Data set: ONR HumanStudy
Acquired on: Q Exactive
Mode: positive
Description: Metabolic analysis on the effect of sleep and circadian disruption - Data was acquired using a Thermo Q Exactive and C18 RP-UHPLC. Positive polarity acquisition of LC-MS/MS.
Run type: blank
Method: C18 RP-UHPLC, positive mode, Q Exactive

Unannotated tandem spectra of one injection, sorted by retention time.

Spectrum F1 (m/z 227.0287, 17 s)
56.9657;4,57.0705;4,58.9608;52,64.9780;5
69.0705;3,71.0863;3,84.9603;7,93.0707;4
99.9869;100,100.9487;39,117.9975;92,119.9759;4
128.9521;5,130.9830;3,136.0084;28,137.0051;4
139.8186;3,141.0152;23,142.9386;4,161.9721;4
163.9425;4,175.0023;3,184.0037;5,190.9991;16
203.9400;6,205.0128;27,210.1156;3,211.1293;19
214.0152;7

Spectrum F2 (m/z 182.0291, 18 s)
56.9426;2,58.9608;2,72.9373;8,80.9451;3
90.9475;5,97.9688;1,99.9868;2,105.9631;2
108.9583;1,112.9666;1,113.9637;68,116.9661;12
117.9659;1,117.9972;1,123.0805;1,129.9861;1
130.9820;16,131.9540;2,131.9742;32,132.9774;1
141.0027;1,141.9586;13,144.9613;1,144.9974;12
145.9980;1,154.0858;1,154.9800;1,156.9974;6
158.0168;4,159.0130;100,159.9690;16,160.0133;12
161.0090;4,175.0083;2

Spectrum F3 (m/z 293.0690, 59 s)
132.0654;34,160.0602;72,232.9303;8,253.9156;4
293.0687;100

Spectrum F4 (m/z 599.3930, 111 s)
57.9468;6,84.0807;56,115.0403;12,119.0498;7
123.1180;34,159.0672;12,166.1602;18,168.8786;8
184.1723;100,216.1230;62,285.1822;9,298.2048;39
310.0552;9,398.9640;10,576.7021;9,599.3997;37

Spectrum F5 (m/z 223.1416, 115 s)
58.0657;1,113.9640;5,114.9490;1,119.0507;1
123.1191;1,131.9758;1,132.9600;1,137.9655;1
141.9604;4,149.0241;1,155.9748;12,156.9841;4
159.9692;4,174.9943;2,176.9806;13,177.0073;1
177.9562;6,177.9817;1,188.9763;1,194.9945;3
199.9966;15,200.9722;11,201.9768;1,223.1416;100

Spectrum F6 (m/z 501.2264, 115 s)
223.1415;100,224.1454;11,252.2177;1,260.1293;1
301.0719;40,302.0801;7,323.0581;1,412.2429;1

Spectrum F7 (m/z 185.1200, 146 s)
55.9348;22,84.9596;100,85.0285;5,88.0214;8
90.9476;13,98.9874;4,101.0595;5,102.9701;23
105.9346;17,113.9638;5,114.0561;3,114.9574;4
115.9640;4,116.9719;7,116.9971;6,117.9795;10
118.9427;4,119.9752;6,120.9807;10,123.9452;19
125.9611;4,125.9861;4,126.0564;3,128.9507;19
132.9684;4,135.0076;9,135.9454;9,136.9531;7
143.9986;16,146.9612;14,153.9556;6,161.9700;4
162.0094;17,163.0023;11,163.9400;30,181.9507;20

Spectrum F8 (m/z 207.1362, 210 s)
84.9597;100,102.9701;22,115.9640;2,120.9807;8
125.9862;16,138.9925;1,143.9967;47,145.0021;1
162.0070;5,167.0149;2,184.9716;2,185.9299;1
203.9379;4,207.1386;2

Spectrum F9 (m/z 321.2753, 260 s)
58.0135;3,72.0815;5,73.9200;4,82.0267;4
109.0648;4,123.0814;5,161.2097;6,209.1511;100
210.1562;5,321.2758;77

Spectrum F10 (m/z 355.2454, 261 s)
81.0703;6,89.0604;5,90.9772;7,106.8645;4
132.8438;5,220.9369;5,263.0362;5,308.9010;9
309.9008;6,333.8530;13,355.2456;100

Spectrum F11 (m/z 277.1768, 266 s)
55.9348;11,124.0884;4,149.0252;3,156.0132;3
169.9328;9,183.9120;15,185.9310;2,195.9150;2
201.9227;14,203.9382;7,204.0435;7,213.9226;100
214.9263;8,219.9334;4,231.9329;27,232.9365;2
236.9383;19,237.9433;2,254.9529;2,277.1765;17

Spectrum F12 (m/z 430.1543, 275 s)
80.9484;3,90.9772;3,111.0448;4,119.0862;6
122.1344;3,133.0648;100,147.0928;5,334.1704;13
335.1730;5,380.1174;25,381.1251;7,385.8513;4

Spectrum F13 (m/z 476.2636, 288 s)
50.9744;1,55.0550;1,57.0341;2,67.0551;2
69.0341;3,81.0708;2,95.0860;2,105.0704;1
107.0865;4,109.0658;1,111.0447;2,119.0855;100
120.0902;9,133.0231;1,135.0804;23,136.0851;2
272.9395;2,281.1406;2,337.2723;24,368.2301;2
437.2016;13

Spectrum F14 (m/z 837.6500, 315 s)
60.0811;2,86.0964;18,87.1005;1,95.0864;1
104.1069;2,124.9998;5,146.9817;7,184.0733;100
185.0769;10,186.0780;3,653.6137;1,654.6143;3
655.6289;1

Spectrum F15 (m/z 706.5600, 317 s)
60.0811;2,86.0964;10,87.1005;1,104.1068;1
124.9998;4,184.0734;100,185.0769;15,186.0778;6

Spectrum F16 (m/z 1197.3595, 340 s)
57.0705;1,59.0498;1,67.0549;3,69.0705;2
71.0736;4,71.0857;1,81.0705;2,85.1018;2
86.0964;38,87.1000;1,93.0705;1,95.0862;5
104.1075;1,105.0702;1,125.0008;3,146.9818;43
184.0733;100,185.0795;5,198.0917;1,436.1045;1
775.6325;1

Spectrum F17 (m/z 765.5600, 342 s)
55.0551;1,57.0344;1,57.0702;4,60.0812;3
67.0545;2,69.0706;2,71.0857;3,81.0699;4
83.0863;1,85.1012;2,86.0964;21,91.0541;1
93.0699;2,95.0854;3,104.1079;1,107.0866;1
109.1023;1,124.9999;4,146.9817;20,184.0733;100
185.0767;4,339.2944;1,583.4839;2,625.5173;2
707.4816;2

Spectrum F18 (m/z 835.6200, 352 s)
60.0811;2,86.0964;20,87.0996;1,124.9998;5
146.9817;11,184.0733;100,185.0768;8,186.0778;1
651.5196;1,652.6010;2

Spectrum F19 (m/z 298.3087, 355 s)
57.0705;100,60.0450;59,71.0862;64,95.0862;58
97.1020;78,149.1341;60,258.2816;92

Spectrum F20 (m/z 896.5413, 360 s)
57.0706;3,67.0548;4,69.0706;2,71.0737;2
71.0861;3,79.0546;3,81.0704;4,83.0857;3
85.1014;2,86.0964;61,91.0548;4,95.0861;5
109.1019;2,116.8857;2,146.9816;100,184.0755;12
203.9645;2,264.7805;2,620.5229;3,645.4838;17
646.5040;9,647.5067;4,753.1642;2,769.4924;2
828.5662;4

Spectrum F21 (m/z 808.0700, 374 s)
60.0811;2,67.0545;1,81.0698;2,86.0964;19
87.0996;2,95.0854;1,124.9998;5,146.9817;18
184.0733;100,185.0768;9,186.0777;1,625.5136;2

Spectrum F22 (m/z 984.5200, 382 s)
57.0704;4,86.0965;38,141.1234;5,146.9818;100
232.2160;5,506.8923;5,597.4894;7,778.9808;6
780.5665;11

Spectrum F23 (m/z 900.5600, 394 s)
57.0707;5,67.0551;4,81.0707;5,86.0444;4
86.0964;63,86.9486;4,91.8657;5,95.0864;5
146.9818;100,184.0757;20,240.0372;6,612.8474;5
649.5256;8,773.5256;6,805.1242;5

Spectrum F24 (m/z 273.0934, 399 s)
87.0444;2,107.1112;2,150.1043;2,168.1663;2
273.0939;100

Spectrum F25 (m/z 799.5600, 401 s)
60.0814;1,67.0547;2,71.0736;1,81.0705;1
86.0964;20,125.0012;4,146.9819;16,184.0733;100
185.0793;8,186.0806;1,260.8757;1,325.1282;1
778.0425;1,779.5014;1

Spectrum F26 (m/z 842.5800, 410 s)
57.0705;3,67.0547;4,71.0861;3,83.0860;5
86.0963;44,95.0863;3,146.9816;53,184.0730;100
209.1164;4,212.2167;4,271.1049;4,794.4001;4
825.6821;5

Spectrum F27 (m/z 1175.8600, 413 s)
57.0706;2,60.0429;1,60.0814;1,67.0546;2
71.0736;2,71.0860;2,81.0704;2,85.1023;1
86.0964;35,95.0862;3,125.0007;2,146.9817;48
184.0733;100,185.0792;7,198.0913;2,421.2441;2
598.5004;1,621.4943;2,1068.9321;2

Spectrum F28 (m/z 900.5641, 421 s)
81.0703;3,83.0863;4,86.0964;61,87.1002;4
95.0863;3,97.1020;3,123.1176;4,128.9844;3
146.9818;100,184.0733;28,193.8420;3,649.5220;7
856.2144;3

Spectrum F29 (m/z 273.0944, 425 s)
50.9520;1,273.0937;100

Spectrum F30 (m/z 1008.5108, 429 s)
86.0963;64,146.9817;100,200.9158;4,222.2003;4
339.9706;5,396.0653;5,443.4552;5,621.4935;10
667.5573;6,804.5599;9

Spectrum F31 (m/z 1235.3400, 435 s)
50.0224;4,59.0835;5,73.0474;10,86.0964;57
91.0573;67,101.9590;5,146.9817;100,167.0563;12
184.0755;10,225.0444;14,237.0784;51,239.0982;8
241.1247;7,285.0126;27,299.0657;41,355.0737;33
356.0737;11,359.0341;24,393.2016;7,642.1224;6
931.4935;8,951.4375;7

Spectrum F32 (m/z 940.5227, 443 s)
57.0706;4,67.0550;3,71.0861;3,81.0705;4
86.0964;55,91.0547;3,93.0706;4,95.0861;4
105.0703;2,105.9596;2,119.0861;2,133.1026;2
134.0301;2,146.9818;100,184.0745;2,189.2326;2
313.2797;2,320.8659;2,385.9464;2,404.0989;2
489.2453;3,563.0271;2,621.4850;22,622.4979;8
623.4989;3,624.4108;2,665.9553;2,745.4902;7
746.5013;4,804.5612;7,806.5790;3,914.2792;3

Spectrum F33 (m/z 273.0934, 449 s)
71.0860;1,87.0446;3,150.1037;3,203.1213;1
273.0937;100

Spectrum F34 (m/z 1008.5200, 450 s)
51.0328;3,53.9569;3,57.0708;4,67.0550;4
78.0227;4,86.0965;67,95.0862;4,146.9817;100
323.9241;4,334.6968;4,337.6847;4,377.9850;4
527.2087;4,530.7544;5,549.1828;4,553.5939;4
583.8961;5,621.4994;22,622.5044;5,805.5612;5

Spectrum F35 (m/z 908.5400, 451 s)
75.9009;6,86.0926;10,86.0963;51,104.1081;8
146.9816;100,184.0755;15,305.9846;12,318.0312;9
383.2805;7,402.4559;11,447.1118;10

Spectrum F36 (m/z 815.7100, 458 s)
55.0549;1,57.0706;2,60.0812;2,67.0546;1
69.0701;3,71.0737;2,71.0862;2,81.0705;1
83.0856;3,85.1019;1,86.0964;21,87.1003;1
93.0705;1,95.0862;2,97.1019;2,124.9999;5
146.9818;22,184.0733;100,185.0767;8,186.0802;2
757.5245;1

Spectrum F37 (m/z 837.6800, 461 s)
60.0811;3,67.0544;1,71.0731;3,81.0700;1
86.0964;38,87.0996;3,93.0701;1,95.0853;2
104.1069;2,124.9997;5,146.9817;22,184.0733;100
185.0768;10,186.0778;3,653.6047;2,654.6157;8
655.6216;3,777.5978;1,778.6055;4,779.6088;2
837.6855;1
